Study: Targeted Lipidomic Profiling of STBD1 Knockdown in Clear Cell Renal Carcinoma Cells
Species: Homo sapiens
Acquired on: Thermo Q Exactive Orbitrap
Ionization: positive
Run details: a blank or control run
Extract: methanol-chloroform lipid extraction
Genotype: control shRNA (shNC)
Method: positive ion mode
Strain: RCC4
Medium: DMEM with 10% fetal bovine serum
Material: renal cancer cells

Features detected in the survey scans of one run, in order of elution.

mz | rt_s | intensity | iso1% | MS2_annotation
461.273 | 57 | 1.1e7 | - |
463.364 | 57 | 6.0e6 | 28 |
277.107 | 57 | 2.6e6 | - | C15H17O5+
202.216 | 57 | 1.6e6 | - |
415.211 | 58 | 1.1e9 | 27 |
432.238 | 58 | 1.3e8 | 28 |
502.316 | 58 | 4.2e7 | 34 |
516.332 | 58 | 2.4e7 | 43 | C30H46NO6+
474.285 | 58 | 2.1e7 | - | C27H40NO6+
488.301 | 58 | 1.6e7 | 40 | C28H42NO6+
397.201 | 58 | 1.4e7 | 32 | C24H29O5+
846.442 | 58 | 7.9e6 | 55 |
414.214 | 58 | 5.9e6 | - |
381.832 | 58 | 5.4e6 | - |
473.265 | 58 | 2.7e6 | - |
454.312 | 58 | 2.3e6 | - |
452.028 | 58 | 2.1e6 | - |
382.717 | 58 | 1.9e6 | - |
399.172 | 58 | 1.5e6 | - |
281.138 | 60 | 4.6e7 | 15 | C15H21O5+
362.326 | 60 | 3.0e7 | 21 |
295.118 | 60 | 1.6e7 | 21 | C15H19O6+
460.253 | 60 | 4.2e6 | - |
458.253 | 60 | 3.5e6 | - |
400.282 | 60 | 2.9e6 | - |
381.058 | 60 | 1.6e6 | - |
437.193 | 61 | 1.8e7 | 31 |
256.147 | 61 | 1.9e6 | - |
446.254 | 62 | 1.5e7 | 28 | C25H36NO6+
475.288 | 62 | 6.8e6 | - |
406.352 | 62 | 4.9e6 | 32 |
701.012 | 62 | 4.1e6 | - |
340.282 | 62 | 3.1e6 | - |
851.398 | 62 | 2.1e6 | - |
294.398 | 62 | 1.8e6 | - |
274.813 | 62 | 1.7e6 | - |
318.300 | 63 | 1.1e8 | 21 |
460.269 | 63 | 3.3e7 | - | C26H38NO6+
459.249 | 63 | 9.8e6 | - |
462.275 | 63 | 2.0e6 | - |
273.738 | 63 | 1.4e6 | - |
703.214 | 63 | 1.3e6 | - |
274.274 | 64 | 4.0e8 | 17 |
644.452 | 64 | 7.5e6 | 34 |
785.991 | 64 | 2.2e6 | - |
384.309 | 64 | 1.8e6 | - |
244.263 | 64 | 1.3e6 | - |
350.596 | 64 | 9.1e5 | - |
220.411 | 64 | 8.6e5 | - |
499.487 | 64 | 8.5e5 | - |
230.248 | 65 | 1.5e7 | 17 |
290.269 | 67 | 1.2e7 | 17 |
214.253 | 67 | 3.0e6 | - |
429.227 | 67 | 9.4e5 | - |
304.300 | 68 | 5.1e6 | 28 | C21H38N+
200.237 | 68 | 1.3e6 | - |
286.310 | 68 | 1.1e6 | 21 |
288.290 | 68 | 8.3e5 | - |
272.258 | 71 | 6.3e6 | 18 |
256.263 | 71 | 5.0e6 | 16 | C16H34NO+
254.248 | 71 | 1.5e6 | - | C16H32NO+
434.384 | 73 | 8.5e5 | 24 |
288.253 | 73 | 5.0e5 | - | C16H34NO3+
390.358 | 74 | 7.1e6 | 23 |
346.331 | 76 | 3.2e7 | 22 |
412.340 | 76 | 1.7e6 | 24 |
302.320 | 76 | 8.4e5 | - |
290.284 | 76 | 7.0e5 | 20 |
384.287 | 76 | 5.0e5 | 23 |
302.305 | 77 | 1.4e8 | 20 |
368.313 | 77 | 2.4e6 | 22 |
324.287 | 77 | 7.6e5 | 27 |
314.342 | 79 | 6.1e5 | 19 |
258.279 | 80 | 5.8e6 | 18 |
242.284 | 82 | 1.3e6 | 18 |
318.300 | 83 | 3.1e6 | 19 |
228.269 | 83 | 7.1e5 | 17 |
332.331 | 88 | 1.4e6 | 22 |
339.208 | 88 | 5.6e5 | 18 |
354.337 | 90 | 2.0e6 | 23 | C22H44NO2+
300.290 | 91 | 1.6e6 | 19 |
284.295 | 91 | 9.3e5 | 19 |
418.389 | 98 | 2.4e6 | 25 |
374.363 | 99 | 1.1e7 | 26 |
396.345 | 99 | 1.4e6 | 26 |
440.371 | 99 | 8.2e5 | 25 |
658.510 | 99 | 5.5e5 | 44 |
330.336 | 101 | 5.1e7 | 22 | C20H44NO2+
614.484 | 101 | 7.4e5 | 35 |
342.373 | 104 | 1.5e6 | 23 |
570.458 | 104 | 8.5e5 | 31 | C29H64NO9+
444.405 | 106 | 1.4e6 | 30 |
526.431 | 106 | 7.7e5 | 37 | C27H60NO8+
400.378 | 107 | 7.1e6 | 26 |
286.310 | 107 | 2.5e6 | 19 |
496.340 | 107 | 1.6e6 | 25 | LPC 16:0, C24H50NO7P [M+H]+
422.360 | 107 | 6.2e5 | 27 |
316.309 | 107 | 6.0e5 | 37 |
356.352 | 109 | 2.9e7 | 25 | C22H46NO2+
531.274 | 109 | 6.4e6 | 36 |
